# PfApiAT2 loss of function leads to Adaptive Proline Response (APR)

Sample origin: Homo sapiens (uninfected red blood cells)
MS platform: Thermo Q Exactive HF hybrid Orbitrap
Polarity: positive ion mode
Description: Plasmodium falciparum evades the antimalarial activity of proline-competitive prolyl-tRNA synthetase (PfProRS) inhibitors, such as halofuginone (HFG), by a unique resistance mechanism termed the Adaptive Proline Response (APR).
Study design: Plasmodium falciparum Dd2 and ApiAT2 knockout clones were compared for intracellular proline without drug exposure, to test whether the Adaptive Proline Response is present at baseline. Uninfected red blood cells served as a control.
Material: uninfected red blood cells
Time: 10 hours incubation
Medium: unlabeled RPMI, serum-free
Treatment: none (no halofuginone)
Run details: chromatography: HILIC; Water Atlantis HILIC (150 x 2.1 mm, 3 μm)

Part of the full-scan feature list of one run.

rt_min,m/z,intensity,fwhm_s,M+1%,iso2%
1.62,774.279,3.5e5,4,33,-
1.62,758.220,2.6e5,4,75,53
1.63,532.439,8.9e5,4,-,-
1.63,647.458,1.8e6,3,43,12
1.63,515.412,8.7e5,4,-,-
1.64,708.510,1.8e6,3,49,14
1.64,684.201,5.5e5,3,58,44
1.64,369.351,1.5e6,5,27,5
1.64,73.716,1.4e6,3,-,-
1.64,610.183,1.2e6,3,54,32
1.64,73.827,6.2e5,2,-,-
1.64,73.715,5.2e5,4,-,-
1.64,533.442,3.3e5,3,15,-
1.64,219.174,3.2e5,3,18,-
1.64,685.433,3.0e5,3,55,19
1.64,607.391,2.9e5,4,40,13
1.64,536.165,1.2e6,3,43,34
1.64,516.426,5.5e5,4,36,8
1.65,623.385,2.0e5,3,39,-
1.65,488.394,8.1e5,4,29,7
1.65,70.810,3.8e5,1,-,-
1.66,72.702,4.5e5,2,-,-
1.66,447.346,4.1e5,4,37,-
1.66,399.346,2.2e5,5,-,-
1.66,496.420,2.1e5,2,39,-
1.66,419.315,9.1e5,5,31,-
1.67,634.648,4.9e5,4,50,16
1.67,70.809,2.5e5,3,-,-
1.67,72.702,6.6e5,3,-,-
1.67,682.362,5.4e5,3,32,-
1.67,468.389,5.4e5,3,27,-
1.67,72.701,2.2e5,5,-,-
1.67,70.922,2.2e5,4,-,-
1.67,72.814,1.9e5,5,-,-
1.68,409.183,8.2e5,4,20,19
1.68,471.105,7.0e5,5,25,59
1.68,70.810,7.0e5,3,-,-
1.68,473.344,2.0e5,3,-,-
1.68,371.315,8.8e5,5,-,-
1.68,338.283,2.1e5,4,35,-
1.69,190.050,1.0e6,6,12,-
1.69,429.239,9.9e5,3,29,-
1.69,121.029,3.5e5,6,-,-
1.69,420.276,1.2e6,4,-,-
1.69,113.133,9.8e5,5,-,-
1.69,249.184,3.5e5,6,18,-
1.70,71.086,1.2e6,3,7,-
1.70,393.205,2.6e5,4,-,-
1.70,372.318,2.4e5,3,-,-
1.70,479.280,2.4e5,9,-,-
1.70,108.175,2.0e5,2,-,-
1.70,560.385,3.1e5,4,38,-
1.71,431.234,1.4e6,3,29,-
1.71,479.372,2.1e5,5,-,-
1.71,525.253,1.9e5,4,42,-
1.71,403.232,1.4e6,4,-,-
1.71,280.162,1.1e6,5,13,-
1.71,377.228,7.5e5,4,-,-
1.71,261.148,5.2e5,6,20,-
1.71,282.221,4.3e5,4,-,-
1.71,263.046,3.0e5,3,-,-
1.71,126.079,2.6e5,3,-,-
1.71,546.345,2.4e5,3,52,-
1.71,363.252,2.1e5,5,-,-
1.72,173.119,6.7e5,4,-,-
1.72,518.339,2.1e5,3,-,-
1.72,116.053,1.2e6,2,-,-
1.72,612.339,2.2e5,2,41,-
1.73,91.054,1.0e6,1,11,-
1.73,378.230,3.0e5,4,-,-
1.73,415.042,1.7e6,4,17,56
1.73,353.120,1.5e6,3,14,20
1.73,420.331,8.9e5,4,23,-
1.73,431.351,6.7e5,4,30,-
1.73,436.341,4.7e5,3,39,-
1.73,259.154,4.4e5,3,-,-
1.73,364.214,2.7e5,5,-,-
1.73,146.081,2.3e5,3,-,-
1.73,411.170,2.1e5,3,-,-
1.74,361.221,1.2e6,3,20,-
1.74,329.159,5.0e5,4,-,-
1.74,204.087,4.5e5,4,-,-
1.74,404.235,3.2e5,4,-,-
1.74,226.159,3.1e5,3,-,-
1.74,174.111,3.0e5,4,-,-
1.74,171.138,2.8e5,4,-,-
1.74,308.043,2.2e5,6,-,-
1.74,378.248,2.0e5,2,-,-
1.74,91.054,1.4e6,2,8,-
1.74,335.125,4.7e5,2,-,-
1.74,351.099,3.2e5,2,-,-
1.74,321.240,2.2e5,3,-,-
1.74,475.297,8.0e5,2,26,-
1.74,484.254,8.0e5,2,25,-
1.74,251.046,7.5e5,3,14,-
1.74,360.977,3.6e5,3,-,-
1.74,345.256,3.0e5,2,32,-
1.74,127.112,2.3e5,4,-,-
1.74,185.081,2.3e5,4,-,-
1.74,369.124,1.9e5,3,-,-
1.75,351.206,8.5e5,3,20,-
1.75,299.257,7.2e5,4,21,-
1.75,358.979,6.7e5,4,-,-
1.75,343.153,4.9e5,3,27,-
1.75,236.113,4.3e5,3,-,-
1.75,492.323,3.1e5,3,25,-
1.75,389.268,2.9e5,3,-,-
1.75,604.405,2.5e5,3,-,-
1.75,540.446,2.2e5,4,-,-
1.75,506.238,2.2e5,3,-,-
1.75,199.169,2.2e5,4,-,-
1.75,105.034,1.9e5,3,-,-
1.76,88.022,3.1e5,4,-,-
1.76,165.087,2.6e5,3,-,-
1.76,297.058,5.5e5,2,-,-
1.77,149.059,6.9e5,3,11,-
1.77,297.242,5.5e5,3,-,-
1.77,271.226,2.1e5,4,-,-
1.77,295.226,6.9e5,5,23,-
1.77,279.231,5.5e5,4,-,-
1.77,375.181,5.4e5,4,-,-
1.77,495.321,3.2e5,4,41,-
1.77,277.216,3.0e5,3,-,-
1.77,542.207,2.9e5,5,35,-
1.77,281.247,2.8e5,4,-,-
1.78,553.390,7.8e5,2,30,-
1.78,307.096,6.7e5,2,-,-
1.78,463.377,3.3e5,6,41,-
1.78,469.365,3.3e5,3,33,-
1.78,525.180,3.2e5,4,-,-
1.78,168.977,3.0e5,4,-,-
1.78,445.367,2.4e5,7,-,-
1.78,441.320,2.1e5,3,-,-
1.78,323.175,1.3e6,5,20,-
1.78,594.160,8.9e5,2,32,-
1.78,413.377,2.6e5,4,-,-
1.78,81.070,2.5e5,1,-,-
1.78,95.085,2.3e5,2,-,-
1.78,619.309,2.2e5,2,-,-
1.78,512.415,4.3e5,3,40,-
1.78,179.970,4.0e5,3,-,-
1.78,415.357,3.4e5,4,36,-
1.78,216.975,2.3e5,4,-,-
1.78,313.273,2.3e5,3,-,-
1.79,517.371,4.7e5,3,38,-
1.79,659.287,4.6e5,3,39,-
1.79,133.101,3.4e5,3,-,-
1.79,365.320,2.3e5,4,-,-
1.80,233.226,4.9e5,3,-,-
1.80,119.086,3.4e5,3,-,-
1.80,95.085,3.2e5,2,-,-
1.80,672.163,2.3e5,5,44,62
1.80,441.334,2.1e5,4,-,-
1.80,569.316,8.6e5,4,-,-
1.80,205.195,5.2e5,3,20,-
1.80,271.241,2.8e5,3,-,-
1.80,309.159,2.3e5,3,-,-
1.80,619.331,2.0e5,3,-,-
1.81,243.210,1.6e6,3,22,-
1.81,147.117,1.4e6,3,14,-
1.81,383.330,1.2e6,5,-,-
1.81,175.148,1.2e6,3,19,-
1.81,395.366,1.2e6,3,36,-
1.81,149.132,1.0e6,3,17,-
1.81,203.179,9.4e5,3,18,-
1.81,257.226,9.3e5,2,20,-
1.81,219.210,9.2e5,3,15,-
1.81,189.164,7.9e5,3,16,-
1.81,92.336,7.2e5,3,-,-
1.81,182.962,7.0e5,4,-,-
1.81,367.336,6.8e5,3,34,-
1.81,109.101,6.3e5,3,-,-
1.81,217.195,5.7e5,3,-,-
1.81,384.334,5.6e5,4,-,-
1.81,229.195,5.5e5,3,25,-
1.81,287.273,4.8e5,3,21,-
1.81,123.117,4.6e5,3,-,-
1.81,285.257,4.5e5,3,26,-
1.81,359.159,4.4e5,3,-,-
1.81,245.226,3.7e5,2,-,-
1.81,179.179,3.4e5,2,-,-
1.81,453.274,3.4e5,3,-,-
1.81,107.086,3.4e5,3,-,-
1.81,224.988,3.3e5,4,-,-
1.81,215.179,3.3e5,3,-,-
1.81,193.195,3.1e5,3,-,-
1.81,165.164,2.8e5,3,-,-
1.81,201.164,2.6e5,2,-,-
1.81,202.038,2.5e5,4,-,-
1.81,260.245,2.1e5,2,-,-
1.81,231.210,2.1e5,2,-,-
1.81,661.156,1.5e6,2,43,9
1.81,616.175,1.5e6,2,51,14
1.81,135.117,1.3e6,2,11,-
1.81,272.969,1.1e6,4,-,-
1.81,121.101,9.7e5,3,10,-
1.81,381.350,6.6e5,2,33,-
1.81,81.070,6.0e5,2,-,-
1.81,259.242,5.8e5,3,-,-
1.81,313.288,4.6e5,3,-,-
